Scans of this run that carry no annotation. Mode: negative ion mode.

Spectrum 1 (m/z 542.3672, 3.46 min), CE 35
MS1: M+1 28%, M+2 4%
124.0670	814
237.2830	999
240.8317	760
276.0132	776
471.8245	972

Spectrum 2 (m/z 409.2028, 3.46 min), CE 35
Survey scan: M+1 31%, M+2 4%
84.9380	26
99.9250	140
100.9329	51
104.1122	26
115.9200	58
116.9277	389
365.2127	32
409.2029	999

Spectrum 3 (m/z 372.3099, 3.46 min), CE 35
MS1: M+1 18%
78.8778	798
82.1041	825
84.9976	869
129.1309	844
223.9587	760
248.8333	785
273.0966	853
275.3408	999

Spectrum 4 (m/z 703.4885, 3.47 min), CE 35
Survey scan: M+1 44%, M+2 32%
85.9046	777
91.9536	776
143.9515	876
188.8138	999
233.0406	893
274.7150	796
307.7565	749

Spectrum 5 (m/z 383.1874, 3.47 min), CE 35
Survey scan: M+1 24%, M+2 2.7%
84.9381	30
99.9250	65
100.9328	45
105.0542	13
106.0053	15
115.9197	40
116.9277	300
117.0661	12
178.8962	16
326.1869	17
339.1971	29
383.1875	999

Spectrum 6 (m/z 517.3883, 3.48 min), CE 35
112.9847	862
140.1290	354
172.0040	399
210.1631	383
244.8861	793
258.8095	360
276.2003	391
341.3032	380
380.8636	445
517.3901	999

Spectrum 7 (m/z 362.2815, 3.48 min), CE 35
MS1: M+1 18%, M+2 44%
61.9879	548
63.2146	240
77.8418	216
91.6176	230
99.2124	242
108.9146	220
116.4484	219
124.2469	215
124.3662	227
158.9991	237
167.5187	252
167.7764	267
173.4009	545
173.4101	999

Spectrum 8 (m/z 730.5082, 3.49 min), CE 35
89.9508	53
91.0220	223
100.9338	199
106.0264	62
115.9207	189
149.0096	340
158.9758	243
165.0411	999
166.0399	122
206.7633	57
223.0285	306
224.0285	89
239.0596	125
325.3597	55
335.3870	66
462.2878	296
480.2953	61
533.7999	72
552.3386	449
594.3849	363
684.4354	482
714.5188	61

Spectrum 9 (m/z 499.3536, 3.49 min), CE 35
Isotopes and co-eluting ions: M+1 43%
82.0981	955
128.0921	891
355.9107	999
399.4250	996
466.8259	970
493.3646	960
495.3345	917

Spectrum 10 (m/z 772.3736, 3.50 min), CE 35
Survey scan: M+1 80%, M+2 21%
100.9329	886
108.8905	114
115.9200	347
117.9798	114
126.9630	113
133.8372	124
158.9745	910
183.9619	179
204.1628	155
444.5270	162
462.2841	633
532.7285	233
549.2598	196
555.8199	168
563.0156	183
573.6777	207
594.3804	999
726.4780	776

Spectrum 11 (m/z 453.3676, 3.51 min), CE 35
112.9849	999
151.0607	53
174.1326	50
180.9112	130
180.9722	129
248.8984	300
248.9588	267
316.8859	129
407.3617	95
427.6533	49

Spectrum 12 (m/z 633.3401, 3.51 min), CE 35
121.1518	706
165.1381	999
212.2061	747
235.8560	784
336.8548	725
410.7727	782
434.4659	711
523.9705	857

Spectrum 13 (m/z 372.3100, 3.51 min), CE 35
92.0523	554
105.1266	475
106.0735	603
108.0449	999
112.0984	481
298.1321	515
317.1951	488

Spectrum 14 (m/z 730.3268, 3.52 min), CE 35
90.0505	55
91.0221	221
100.9337	193
106.0168	51
115.9205	116
143.8311	52
149.0097	191
158.9758	200
165.0411	999
166.0403	156
223.0288	303
224.0279	66
237.8968	57
239.0591	135
292.7201	57
321.7036	53
375.2399	88
383.6882	61
462.2877	345
552.3384	379
594.3854	235
684.4351	355

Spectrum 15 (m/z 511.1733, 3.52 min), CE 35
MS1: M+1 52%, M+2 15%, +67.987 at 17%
102.9560	399
138.9086	122
159.7971	116
228.0138	155
238.9310	189
315.0609	395
333.0718	999
397.9176	142
457.5317	132
465.1684	825

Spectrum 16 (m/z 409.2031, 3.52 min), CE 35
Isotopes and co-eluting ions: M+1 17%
90.8935	146
116.9277	312
138.9356	165
142.8918	172
144.9238	148
231.9677	151
244.0086	161
273.1623	145
341.0994	160
409.2025	999

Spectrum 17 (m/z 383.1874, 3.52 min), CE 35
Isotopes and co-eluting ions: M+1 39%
66.9923	159
84.0084	160
106.0494	193
116.9278	454
148.8814	166
383.1881	999

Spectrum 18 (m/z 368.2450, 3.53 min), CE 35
79.9584	97
83.0483	105
91.9727	100
156.9975	171
183.0505	147
199.0444	358
224.0759	714
251.9996	131
264.0341	173
268.0650	162
270.8362	96
296.0968	477
324.0913	999

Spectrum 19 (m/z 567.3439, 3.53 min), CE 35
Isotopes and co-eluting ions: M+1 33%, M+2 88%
100.9329	999
107.8798	135
115.9203	256
143.8993	148
158.9750	746
170.0568	135
255.2302	140
306.7996	143
311.2204	191
329.7333	170
402.9262	155
424.9460	168

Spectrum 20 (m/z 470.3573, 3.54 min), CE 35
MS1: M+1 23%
81.1063	274
99.9833	245
129.9750	999
205.2563	291
233.9393	274

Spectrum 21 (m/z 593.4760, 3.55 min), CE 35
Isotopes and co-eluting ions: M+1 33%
137.1551	74
155.0430	69
158.9743	68
171.1015	135
281.2471	479
288.0453	90
293.2119	91
311.2213	999
319.3821	73
344.8405	75
523.6788	90
525.3752	101
557.1436	80
587.7751	80
593.4766	430

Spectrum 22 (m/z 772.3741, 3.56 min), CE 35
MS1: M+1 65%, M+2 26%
90.0370	130
100.9327	671
101.9938	158
115.9201	545
134.8251	199
158.9743	989
207.9392	224
227.0416	246
252.2630	273
257.8228	260
267.0864	245
285.9807	259
349.6967	289
403.3023	263
462.2839	879
468.7756	255
475.0910	320
530.1431	294
594.3815	999
709.1847	283
726.4775	461

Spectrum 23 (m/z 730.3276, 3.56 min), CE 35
91.0221	210
100.9335	406
106.0194	221
107.8982	145
115.9207	388
149.0092	251
158.9756	764
165.0411	999
166.0406	238
198.1201	149
223.0277	282
298.3675	216
336.3543	159
415.8232	160
462.2879	844
515.9246	158
552.3384	672
561.8393	188
561.8901	148
594.3867	775
632.2444	188
684.4349	996

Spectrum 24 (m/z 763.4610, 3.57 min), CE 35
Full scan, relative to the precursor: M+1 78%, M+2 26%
106.0860	50
112.0089	56
113.9763	57
311.1494	225
331.3695	105
381.2265	999
627.5168	468
707.6686	131
717.5664	218

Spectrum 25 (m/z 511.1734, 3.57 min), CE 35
84.9589	145
102.9562	510
138.0887	151
158.9746	203
238.9300	292
306.9174	219
315.0611	491
333.0718	999
465.1678	617

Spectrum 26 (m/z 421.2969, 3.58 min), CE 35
72.9465	386
88.9874	281
89.0238	999
148.9559	369
193.7902	286
233.1104	304
263.0801	281
357.2811	655
375.2719	390
386.6971	326

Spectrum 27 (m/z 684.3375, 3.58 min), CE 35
81.1052	336
104.0632	289
106.0644	489
112.9849	667
304.7483	326
440.7677	299
476.3039	361
487.3468	326
506.3217	999
554.4362	315
638.4166	328
667.3804	360

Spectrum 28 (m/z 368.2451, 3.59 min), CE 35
76.9841	101
97.9536	93
120.0196	113
199.0446	229
220.1555	109
224.0759	517
266.0138	117
268.0656	197
296.0964	437
324.0916	999

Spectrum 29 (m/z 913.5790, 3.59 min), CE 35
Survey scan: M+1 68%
166.9587	60
250.7473	68
251.8041	74
257.1527	246
279.1266	76
319.7088	86
403.0542	90
428.7763	87
470.2061	78
573.1992	83
605.3798	167
913.5786	999

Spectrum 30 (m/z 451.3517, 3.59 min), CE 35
88.0638	79
90.0783	71
141.1025	520
405.3467	999

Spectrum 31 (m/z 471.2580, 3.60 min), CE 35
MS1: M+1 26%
68.9677	407
76.9226	416
89.0238	999
90.0591	551
104.0057	492
139.0060	580
141.0686	449
338.7286	477
352.2025	483

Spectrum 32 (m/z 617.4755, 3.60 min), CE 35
225.8541	110
261.7108	126
281.2465	150
354.8961	100
376.2400	171
480.2941	171
481.2971	999
571.3470	579
617.4759	154

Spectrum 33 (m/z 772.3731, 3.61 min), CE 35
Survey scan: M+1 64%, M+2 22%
96.0925	180
100.9329	591
103.1064	248
106.0594	410
115.9202	324
151.8846	294
158.9744	999
235.8061	340
269.7142	348
462.2847	939
496.1986	388
594.3809	765
726.4758	613

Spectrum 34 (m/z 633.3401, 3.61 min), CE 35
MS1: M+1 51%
92.0300	775
112.9240	905
139.9319	786
151.8182	798
162.1364	763
222.2416	999
418.6725	959
471.4842	772

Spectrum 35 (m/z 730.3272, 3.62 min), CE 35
91.0218	234
100.9335	519
105.9646	261
115.9206	653
117.9666	218
158.8632	214
158.9758	694
165.0412	280
212.0279	201
280.1674	252
283.2451	187
292.8286	190
462.2885	904
510.4943	229
526.9134	224
552.3387	785
594.3864	688
684.4357	999

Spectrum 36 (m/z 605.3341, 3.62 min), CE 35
80.0168	142
100.9329	999
115.9200	469
138.9171	144
158.9745	814
250.8899	157
462.8653	147

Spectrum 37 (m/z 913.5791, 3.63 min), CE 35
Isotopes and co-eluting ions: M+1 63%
102.9106	512
133.0030	619
225.9987	774
237.9140	795
835.9028	998
895.1736	999

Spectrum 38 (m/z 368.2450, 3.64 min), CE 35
70.0198	125
199.0438	272
224.0758	580
268.0656	216
296.0963	510
324.0915	999

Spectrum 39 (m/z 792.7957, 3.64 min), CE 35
88.8791	489
104.9396	671
106.1176	627
112.9849	728
120.1332	699
120.9199	600
264.2872	999
606.4634	960

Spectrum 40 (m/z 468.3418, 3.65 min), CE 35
69.0203	798
152.8066	955
188.1089	819
195.9780	999
246.2177	845
259.8685	902
314.2856	801

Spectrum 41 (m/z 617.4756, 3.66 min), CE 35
189.7836	97
229.0333	111
281.2471	348
335.2197	133
480.2948	237
481.2979	999
571.3470	786
617.4775	268

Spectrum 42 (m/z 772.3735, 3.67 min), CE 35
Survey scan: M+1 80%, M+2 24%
100.9328	999
109.9942	173
115.9198	638
136.1311	241
158.9744	610
232.7950	272
312.3448	323
342.9109	340
394.2147	310
462.2848	662
528.4109	310
577.7297	329
594.3806	693
707.3663	370
708.2413	349
726.4778	447

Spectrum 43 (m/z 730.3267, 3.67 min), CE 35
100.9335	539
103.1052	188
105.9618	170
115.9206	289
145.9353	181
158.9754	539
231.8069	206
273.0092	166
341.9970	213
348.7374	166
462.2882	831
552.3388	530
594.3865	330
676.6327	187
679.9433	177
684.4350	999

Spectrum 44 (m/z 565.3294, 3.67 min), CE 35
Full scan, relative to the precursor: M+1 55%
100.9330	999
101.1219	281
115.9199	336
143.9790	278
151.0693	269
157.0935	269
158.9745	799
164.0327	270
185.1184	290
235.7772	304
313.9327	291
318.0196	335
528.2577	352

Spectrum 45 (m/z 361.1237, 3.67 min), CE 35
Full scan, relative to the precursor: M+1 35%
61.9878	999
82.0030	68
99.0002	76
112.9678	82
136.0307	73
245.2850	73
272.8977	76
281.1227	89

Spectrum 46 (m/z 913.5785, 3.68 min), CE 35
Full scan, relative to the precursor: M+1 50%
96.9289	32
116.1418	34
155.1238	52
173.9659	57
213.1078	54
227.2092	59
256.7411	57
257.1529	209
258.7556	48
288.2431	61
369.7548	57
416.7881	65
605.3810	88
630.8349	77
913.5788	999

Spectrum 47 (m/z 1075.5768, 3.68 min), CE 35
105.9400	416
114.9695	578
115.0341	430
115.9201	756
136.0903	652
219.1047	776
249.0698	812
250.7339	719
280.0276	757
299.2181	718
503.9525	918
668.2752	969
686.1210	900
834.3654	999
1046.1366	843

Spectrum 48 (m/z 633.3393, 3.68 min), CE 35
88.9438	830
102.0980	823
159.0861	931
290.1042	972
323.2194	978
393.1964	861
489.7594	997
511.0031	861
587.1333	983
613.0225	999

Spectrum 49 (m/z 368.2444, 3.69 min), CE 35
61.9240	144
62.0213	116
132.0343	140
135.0367	120
151.0869	142
197.9527	127
199.0446	320
224.0757	664
264.0338	131
268.0656	220
296.0969	578
324.0916	999
352.8297	123

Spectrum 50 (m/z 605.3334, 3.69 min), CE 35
100.9330	999
112.9849	424
115.9199	640
151.1554	195
158.9746	947
262.0021	172
287.6912	181
337.9303	196
412.3719	186
569.2720	212

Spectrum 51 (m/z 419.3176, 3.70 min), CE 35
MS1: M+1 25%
67.9202	207
89.0237	999
90.8627	188
105.9700	335
129.8805	168
148.9559	447
216.9434	228
375.2737	214

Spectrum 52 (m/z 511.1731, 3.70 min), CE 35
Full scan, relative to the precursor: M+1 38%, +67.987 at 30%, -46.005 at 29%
81.9533	157
102.9561	460
112.9846	239
136.0353	192
175.1561	166
198.8181	179
217.0498	201
225.9979	238
238.9303	481
301.1907	205
306.9171	209
310.3880	176
310.8355	228
315.0598	205
333.0716	999
355.4240	195
374.8484	228
464.1598	203
465.1670	590
476.4986	196

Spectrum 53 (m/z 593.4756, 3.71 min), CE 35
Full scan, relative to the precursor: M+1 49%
171.1012	250
239.0406	293
281.2471	857
282.7028	291
311.2212	999
403.9037	277
496.9716	254
503.2369	317
593.4757	497

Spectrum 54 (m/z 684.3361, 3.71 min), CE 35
112.9848	999
145.9074	585
367.2180	538
373.6632	621
424.9184	739
506.3198	878
526.7822	520
645.2402	687

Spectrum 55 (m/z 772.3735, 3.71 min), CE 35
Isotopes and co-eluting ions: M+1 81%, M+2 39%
100.9328	761
102.9652	201
104.1117	186
109.9203	206
111.9239	199
115.9198	687
121.1137	215
122.0615	225
134.9443	228
151.0020	310
158.9742	999
168.0913	340
210.9562	352
250.9644	330
462.2835	677
480.1772	364
594.3801	951
618.8790	377
726.4756	713

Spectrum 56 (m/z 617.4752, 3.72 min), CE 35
96.9352	109
149.8370	108
201.1961	113
240.1389	94
250.9843	101
281.2475	181
335.2196	189
376.2401	145
403.2851	128
427.8860	106
480.2938	180
481.2976	771
502.1779	122
542.5682	119
544.4073	127
571.3470	999
617.4767	206

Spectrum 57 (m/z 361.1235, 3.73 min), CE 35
61.9878	999
137.0411	63
163.1315	66
182.2106	61
348.7383	72
359.1530	77

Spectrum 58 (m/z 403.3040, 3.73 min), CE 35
87.9593	983
89.9664	800
123.8905	999
125.0297	864
129.8272	798
150.8601	819
242.2591	909
281.1275	904
358.2030	918

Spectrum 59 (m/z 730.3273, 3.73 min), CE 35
100.9335	367
115.9205	251
126.9735	128
158.9756	351
294.2494	141
375.2368	166
462.2879	565
521.0941	154
530.6887	137
552.3384	565
594.3831	400
640.6686	157
684.4354	999
724.4316	143

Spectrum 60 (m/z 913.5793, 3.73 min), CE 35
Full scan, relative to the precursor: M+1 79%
112.9846	77
127.0891	98
156.9193	91
185.9404	91
216.9575	107
257.1519	169
285.2745	108
312.7737	129
534.7590	127
535.8448	125
913.5799	999

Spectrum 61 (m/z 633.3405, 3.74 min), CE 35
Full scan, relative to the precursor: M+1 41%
77.0816	762
86.1136	812
125.8338	935
146.8904	763
203.0639	941
479.8544	999
588.7236	867

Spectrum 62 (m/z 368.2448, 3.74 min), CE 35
82.9014	94
104.8947	99
164.1837	108
181.0338	132
186.9753	100
199.0441	196
224.0758	535
232.9057	119
248.1183	101
264.0344	133
268.0658	173
296.0963	613
324.0914	999
358.4110	112

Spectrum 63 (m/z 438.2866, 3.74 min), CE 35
84.4016	169
99.7269	194
119.2880	217
127.8767	204
147.2817	191
147.2919	160
147.3007	310
147.3096	872
147.3199	367
147.3288	260
173.4001	449
173.4096	999
331.7294	161

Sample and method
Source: Homo sapiens
MS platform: Obitrap ID-X Tribrid
Time: 2-10 days (fresh, pre-placement)
Clinical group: deceased body donor
Method: HILIC, negative ESI, metabolomics
Decomposition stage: Fresh
Material: tibial bone
Data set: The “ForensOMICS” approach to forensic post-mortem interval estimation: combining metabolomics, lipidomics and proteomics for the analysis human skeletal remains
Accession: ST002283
